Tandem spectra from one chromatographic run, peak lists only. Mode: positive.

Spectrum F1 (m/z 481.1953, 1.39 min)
strong (>30%): 481.193
medium (5-30%): 195.034 341.177 440.230
weak (<5%): 358.954 421.215

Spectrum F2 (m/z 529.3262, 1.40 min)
strong (>30%): 388.288 529.321
medium (5-30%): 59.063 469.155
weak (<5%): 195.029 335.201 339.278 340.285 362.964 424.942 473.141

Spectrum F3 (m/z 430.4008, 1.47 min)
strong (>30%): 59.063 430.397
medium (5-30%): 135.078 269.168 279.158 285.175 392.312
weak (<5%): 100.114 119.085 133.062 268.169 310.168 328.071 339.113 363.288 413.241

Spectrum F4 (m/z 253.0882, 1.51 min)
strong (>30%): 59.063 116.968 195.035
medium (5-30%): 134.978 253.089
weak (<5%): 88.938 114.952 152.989 235.144

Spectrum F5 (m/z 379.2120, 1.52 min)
strong (>30%): 149.023 214.952 217.017 256.962 256.985 258.957
medium (5-30%): 101.067 184.999 195.033 232.967 258.981 274.976 276.948 319.004 361.087
weak (<5%): 172.947

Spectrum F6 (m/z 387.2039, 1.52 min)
strong (>30%): 267.162 285.174
medium (5-30%): 285.189 303.182 327.187 345.188 370.128
weak (<5%): 116.970 185.008 193.057 195.031 314.118

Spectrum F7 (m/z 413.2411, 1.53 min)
strong (>30%): 59.063 232.984 250.994 293.004 311.017
medium (5-30%): 119.084 133.064 148.888 218.021 219.021 250.974 266.048 266.994 268.977 329.007 335.061 353.043 413.236

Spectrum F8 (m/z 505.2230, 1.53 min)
strong (>30%): 59.062 505.219
medium (5-30%): 240.102 364.291 364.311 445.119
weak (<5%): 85.099

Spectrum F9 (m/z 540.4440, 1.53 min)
strong (>30%): 540.442
medium (5-30%): 133.087 327.203 437.207 480.102 523.413
weak (<5%): 177.108 177.117 195.032 196.040 346.278 373.229 463.096 523.216

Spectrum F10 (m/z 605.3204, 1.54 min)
strong (>30%): 605.321
medium (5-30%): 59.063 217.018 411.044
weak (<5%): 116.967 195.036 350.299 411.088 411.103 415.268 425.148 485.059 501.114 545.220 546.189 588.436

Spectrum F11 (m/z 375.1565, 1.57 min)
strong (>30%): 142.075 157.101 173.060 225.089 256.965 314.990 375.157
medium (5-30%): 141.068 142.093 216.948 247.936 274.979 314.974

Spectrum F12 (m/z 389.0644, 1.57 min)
strong (>30%): 116.968 195.035
medium (5-30%): 371.052 389.066
weak (<5%): 134.976 152.987

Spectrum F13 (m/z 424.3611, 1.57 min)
strong (>30%): 239.145 407.333 424.356
medium (5-30%): 59.063 85.031 89.062 133.085 149.025 177.116 230.248 347.254 382.150
weak (<5%): 177.108 389.249

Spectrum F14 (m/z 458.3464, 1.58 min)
strong (>30%): 315.178 441.319 458.343
medium (5-30%): 89.061 121.065 133.086 165.088 291.228 335.269 441.231
weak (<5%): 71.087 85.104 177.111 209.119 247.204 397.995 400.348 441.126

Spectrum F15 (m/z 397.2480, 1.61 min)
strong (>30%): 59.063 216.948 256.962 397.247
medium (5-30%): 101.062 119.082 133.066 135.081 149.023 150.035 174.944 263.127 271.159 274.969 379.324 380.212
weak (<5%): 71.091 187.104

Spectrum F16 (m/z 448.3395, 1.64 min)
strong (>30%): 266.999 413.109 431.211 448.336
medium (5-30%): 133.086 177.110 195.034 196.037 225.045 254.091 268.979 285.007 291.003 335.069 340.210 348.721 353.069 389.266

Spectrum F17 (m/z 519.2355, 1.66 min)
strong (>30%): 459.244 460.251 519.238
medium (5-30%): 59.064 104.109 105.110 146.980 314.281
weak (<5%): 415.217

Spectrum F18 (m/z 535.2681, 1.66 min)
strong (>30%): 535.272
medium (5-30%): 59.063 414.951 476.232
weak (<5%): 59.086 104.107 195.037 203.106 206.976 256.957 341.275 363.162 414.934 419.235 432.978 475.209 475.228 476.213

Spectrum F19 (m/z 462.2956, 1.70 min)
strong (>30%): 445.188 462.295
medium (5-30%): 290.284 308.293 389.125 444.286
weak (<5%): 159.078 215.140 223.051 247.242 271.205 279.114 333.064 335.176 341.017 388.258 434.154 445.116

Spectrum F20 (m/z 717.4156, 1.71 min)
strong (>30%): 523.355 717.412
medium (5-30%): 184.075 389.180 522.352 657.279
weak (<5%): 59.062 195.042 505.341 523.253 551.158 655.105 657.165 657.340 673.166 675.222 682.173 700.242

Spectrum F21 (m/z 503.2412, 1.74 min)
strong (>30%): 503.237
medium (5-30%): 59.063 105.070 119.084 164.009 340.295 460.253
weak (<5%): 91.055 119.053 120.968 263.124 354.935 362.282 369.182 383.166 383.195 399.151 423.145

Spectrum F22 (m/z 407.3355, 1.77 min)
strong (>30%): 133.089 239.146 281.052 282.055 407.338
medium (5-30%): 207.034 223.065 224.066 298.081 300.060 325.162 328.944 356.065 390.104 390.122 390.282
weak (<5%): 59.063

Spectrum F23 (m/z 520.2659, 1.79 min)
strong (>30%): 249.111 503.237
medium (5-30%): 105.070 119.087 337.136 369.166 383.188
weak (<5%): 59.061 131.085 133.065 184.088 189.092 229.087 263.129 307.129 368.007 397.169 503.270

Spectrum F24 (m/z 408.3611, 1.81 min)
strong (>30%): 59.063 89.060 149.024 195.036 195.125 214.252 308.157 391.277 391.342
medium (5-30%): 133.083 225.062 227.033 240.153 240.178 251.049 261.152 348.181 363.308

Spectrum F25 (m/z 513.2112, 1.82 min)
strong (>30%): 457.147 513.210
medium (5-30%): 195.034 250.983
weak (<5%): 116.965 185.072 186.072 327.217 393.165 393.191

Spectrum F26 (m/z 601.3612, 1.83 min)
strong (>30%): 195.036 601.356
medium (5-30%): 89.062 177.132 237.160 341.301 413.203 416.267 463.387 467.192 481.176 521.169 540.191 540.202 565.322 570.808 583.308
weak (<5%): 116.970

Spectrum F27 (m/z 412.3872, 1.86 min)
strong (>30%): 59.062 412.384
medium (5-30%): 217.016 218.021 232.982 292.997
weak (<5%): 60.069 114.133 121.098 149.125 150.028 231.920 250.991 311.011 356.201 395.321

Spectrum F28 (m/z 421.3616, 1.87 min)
strong (>30%): 59.063 421.359
medium (5-30%): 195.043 256.971 257.008 275.010 305.145 320.201 363.169
weak (<5%): 111.114 214.972 296.949 300.983 305.122 338.951 361.047 361.133

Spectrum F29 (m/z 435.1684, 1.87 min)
strong (>30%): 229.002 435.167
medium (5-30%): 83.050 117.008 147.019 165.030 183.041 216.954 314.986 379.098 400.131

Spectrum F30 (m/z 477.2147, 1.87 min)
strong (>30%): 183.040 229.003 435.168 477.211
medium (5-30%): 117.011 147.020 159.022 165.029 379.111 417.150 442.300
weak (<5%): 229.025 359.034 361.103 369.091 417.159 417.177 435.204

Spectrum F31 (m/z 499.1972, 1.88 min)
strong (>30%): 457.142 499.194
medium (5-30%): 379.118 439.154 439.216
weak (<5%): 195.034 457.168

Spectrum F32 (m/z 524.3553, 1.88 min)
strong (>30%): 59.062 343.017 463.217 489.124 524.359
medium (5-30%): 60.065 167.982 184.072 185.077 195.033 326.985 339.286 341.016 360.180 427.331 429.097 451.155 506.362

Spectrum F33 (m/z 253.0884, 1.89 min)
strong (>30%): 59.063 116.968 195.036
medium (5-30%): 134.979 253.090
weak (<5%): 88.937 114.952 152.990

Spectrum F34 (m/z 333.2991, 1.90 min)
strong (>30%): 59.062 149.025 151.094 222.132 237.159 313.132 315.137
medium (5-30%): 99.117 231.928 259.206
weak (<5%): 71.091

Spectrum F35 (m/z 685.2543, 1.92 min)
strong (>30%): 195.035 685.262
medium (5-30%): 116.968 342.017
weak (<5%): 134.980

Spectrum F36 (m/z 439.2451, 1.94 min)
strong (>30%): 319.194 439.244
medium (5-30%): 107.082 119.087 133.066 135.081 159.115 207.103 256.963 263.125 267.289 337.202 379.219 422.361
weak (<5%): 133.099 161.132 214.954 337.215

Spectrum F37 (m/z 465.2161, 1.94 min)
strong (>30%): 220.124 235.148 237.162 331.144
medium (5-30%): 119.087 167.063 197.069 209.133 223.148 236.156 259.011 281.099 299.116 313.137 377.089 409.120 433.146 465.212

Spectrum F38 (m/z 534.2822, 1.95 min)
strong (>30%): 119.085 475.267 517.255
medium (5-30%): 263.127 397.164 397.193 403.023 474.268 534.287
weak (<5%): 104.106 105.070 133.064 329.299 342.999 383.181 499.127

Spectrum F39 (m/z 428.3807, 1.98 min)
strong (>30%): 59.062 309.280
medium (5-30%): 85.027 97.101 116.076 165.085 265.063 271.152 309.314 313.274 393.339 411.177 411.295 411.318
weak (<5%): 69.076

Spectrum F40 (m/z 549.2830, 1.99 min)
strong (>30%): 549.285
medium (5-30%): 59.063 532.277
weak (<5%): 104.110 119.086 120.091 133.068 183.045 229.002 263.130 308.115 398.200 434.203 435.172 490.231 490.248 531.265 547.536

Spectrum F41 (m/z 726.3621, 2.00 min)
strong (>30%): 532.334
medium (5-30%): 473.252 473.279 726.359
weak (<5%): 195.040

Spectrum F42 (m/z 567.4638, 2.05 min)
strong (>30%): 59.063
medium (5-30%): 184.072 195.038 372.060 373.059 509.290 509.373 510.355 514.175 526.235 549.303
weak (<5%): 355.072 356.067 371.059 485.107 507.177 532.145 532.172

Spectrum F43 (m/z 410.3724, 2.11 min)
strong (>30%): 59.063 410.374
medium (5-30%): 149.022
weak (<5%): 167.032 336.336 352.332 375.253 393.225 393.246 393.367

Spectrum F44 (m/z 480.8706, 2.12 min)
strong (>30%): 207.032 223.063 281.050 297.081 355.067 371.098
medium (5-30%): 149.044 209.011 225.041 265.019 266.999 282.050 298.082 299.059 372.100 445.114 463.128 464.128

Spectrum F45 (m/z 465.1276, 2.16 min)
strong (>30%): 223.062 225.061 281.049 283.048 292.299 293.302 299.077 310.309 357.066 373.095 446.299 447.300
medium (5-30%): 207.032 209.029 224.065 282.050 297.084 301.059

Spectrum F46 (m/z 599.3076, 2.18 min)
strong (>30%): 531.270 599.308
medium (5-30%): 69.047 119.085 133.063 219.172 263.123 307.117 397.197 411.176 539.206
weak (<5%): 111.091 135.078 263.135 470.226 503.256 538.180 539.223

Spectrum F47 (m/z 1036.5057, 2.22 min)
strong (>30%): 531.271 548.298
medium (5-30%): 397.199 1036.504
weak (<5%): 119.085 263.129 307.114 411.178 547.264

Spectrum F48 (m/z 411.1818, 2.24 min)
strong (>30%): 217.018
medium (5-30%): 133.064 310.170
weak (<5%): 411.178

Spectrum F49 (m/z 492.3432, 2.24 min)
strong (>30%): 492.342
medium (5-30%): 161.095 251.044 281.049 297.081 307.103 363.172 419.234 431.250 475.296
weak (<5%): 86.098 163.015 225.043 299.060 315.097 433.269 457.162 475.190

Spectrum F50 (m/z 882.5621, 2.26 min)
strong (>30%): 195.122 377.324 394.350
medium (5-30%): 397.204 531.267 532.272 533.280 549.298 550.301 882.558
weak (<5%): 119.086 133.086 151.095 177.112 334.310 351.329 533.252 548.292

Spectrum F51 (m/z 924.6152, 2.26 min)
strong (>30%): 377.324 394.349
medium (5-30%): 195.122
weak (<5%): 411.045 531.273

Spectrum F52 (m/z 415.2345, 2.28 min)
strong (>30%): 295.193 313.203
medium (5-30%): 355.216
weak (<5%): 98.974 119.086 331.215 373.223

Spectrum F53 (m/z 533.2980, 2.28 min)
strong (>30%): 119.086 237.165
medium (5-30%): 120.089 133.065 134.069 264.133 279.116 293.095 293.110 309.121 339.315 398.204 399.194 413.195 413.224 441.978 473.165 474.261

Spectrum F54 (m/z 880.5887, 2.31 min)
strong (>30%): 531.272 548.297
medium (5-30%): 119.087 151.098 350.325 397.199 880.591
weak (<5%): 307.117 333.298 411.177 820.556 820.697 863.584

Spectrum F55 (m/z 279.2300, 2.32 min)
strong (>30%): 98.976 149.023 158.996 159.033 201.046
medium (5-30%): 116.986 177.007 177.043 219.018 219.054 279.227
weak (<5%): 121.027 171.034 173.048 173.059 205.087 219.090 237.062

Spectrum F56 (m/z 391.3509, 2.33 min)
strong (>30%): 59.063 391.351
medium (5-30%): 149.023 167.030 177.093 195.039 356.069
weak (<5%): 71.090 113.136 159.018 197.045 225.051 261.150 279.158 279.167 373.056

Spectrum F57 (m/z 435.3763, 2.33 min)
strong (>30%): 59.063 147.018 165.030 183.044 195.036 229.002 314.985 377.199 393.178 395.201 399.319 435.373
medium (5-30%): 83.050 183.050 313.202 315.006 377.187 393.170

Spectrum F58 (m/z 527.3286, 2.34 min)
strong (>30%): 195.035
medium (5-30%): 116.967 184.075 333.238 457.144 527.322
weak (<5%): 134.977 152.993 186.077 327.203 510.182

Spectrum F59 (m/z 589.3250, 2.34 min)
strong (>30%): 589.322
medium (5-30%): 59.063
weak (<5%): 201.046 395.071 468.161 531.271

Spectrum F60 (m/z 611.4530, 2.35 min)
strong (>30%): 295.193 313.202 551.432
medium (5-30%): 333.237 355.214 417.159 417.224 491.230 551.119 551.238 569.430 569.451 589.438 611.450
weak (<5%): 59.064 195.037 524.381 594.159

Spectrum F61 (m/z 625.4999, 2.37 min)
strong (>30%): 625.496
medium (5-30%): 59.063 237.081 563.318
weak (<5%): 104.108 195.035 201.125 431.113 431.394 505.188 507.290 524.363 562.310 581.324 590.139 590.201 590.235 608.208

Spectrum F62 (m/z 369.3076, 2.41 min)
strong (>30%): 59.063 352.317 352.327
medium (5-30%): 67.055 116.969 119.088 133.071 149.019 150.023 207.900 220.183 282.947 309.008 310.284 334.316 335.288 352.288
weak (<5%): 193.162

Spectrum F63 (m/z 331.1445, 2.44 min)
strong (>30%): 220.123 235.147 331.146
medium (5-30%): 91.056 149.022 205.099 206.097 219.120 234.140 236.118 237.165 251.140 281.105 313.143
weak (<5%): 129.071 206.117 225.065 273.013

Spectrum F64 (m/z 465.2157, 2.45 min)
strong (>30%): 220.123 235.146 331.143
medium (5-30%): 119.086 131.091 145.098 222.131 223.145 234.149 237.165 251.144 275.038 281.114 299.123 313.140 465.211
weak (<5%): 207.114 430.086

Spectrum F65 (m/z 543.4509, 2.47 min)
strong (>30%): 543.453
medium (5-30%): 59.062 134.090 328.202 329.201 330.210 395.181 413.189 441.166 483.213 526.416
weak (<5%): 89.061 104.103 133.086 430.103 483.181 525.172 526.444

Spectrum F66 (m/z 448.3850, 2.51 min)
strong (>30%): 59.063
medium (5-30%): 116.967 195.038 196.040 253.088 254.089 372.057 388.234 389.070 413.291
weak (<5%): 159.113 191.144 207.037 345.904 353.085 390.056 390.075

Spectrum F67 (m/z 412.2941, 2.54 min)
strong (>30%): 217.018 218.021 376.318 412.292
medium (5-30%): 59.063 293.008 311.025
weak (<5%): 149.025 195.041 233.981 250.992 311.292 352.053

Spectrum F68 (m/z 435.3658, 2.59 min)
strong (>30%): 133.082 177.114 239.150 253.083 314.990 374.992
medium (5-30%): 89.060 195.034 217.012 332.996 375.234
weak (<5%): 89.070 116.964

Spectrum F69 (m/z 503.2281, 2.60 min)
strong (>30%): 321.028 377.093 503.227
medium (5-30%): 147.019 433.149 468.152
weak (<5%): 147.026 342.034 442.962

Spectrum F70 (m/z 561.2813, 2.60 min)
strong (>30%): 561.282
medium (5-30%): 59.063
weak (<5%): 455.166

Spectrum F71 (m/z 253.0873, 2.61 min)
strong (>30%): 59.063 116.968 195.036
medium (5-30%): 134.979 152.986 253.088
weak (<5%): 88.938 114.951

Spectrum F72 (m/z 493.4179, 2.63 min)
strong (>30%): 493.421
medium (5-30%): 59.063 161.094 282.048 307.108 308.118 363.168 364.176 420.237 457.342 458.170 476.165 476.300
weak (<5%): 251.045 281.057 298.074 433.023 433.172

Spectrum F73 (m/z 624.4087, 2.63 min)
strong (>30%): 59.065 564.183 624.407
medium (5-30%): 293.146 326.975 355.064 465.191
weak (<5%): 59.061 155.099

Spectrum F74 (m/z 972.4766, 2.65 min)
strong (>30%): 637.303
medium (5-30%): 581.242 654.330 972.480
weak (<5%): 525.177

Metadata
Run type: pooled QC
Method: positive ion mode
Data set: Metabolomics Workbench ST000667 - GNPS - Diabetic Microvascular Plasma/Tissue Comparison
MassIVE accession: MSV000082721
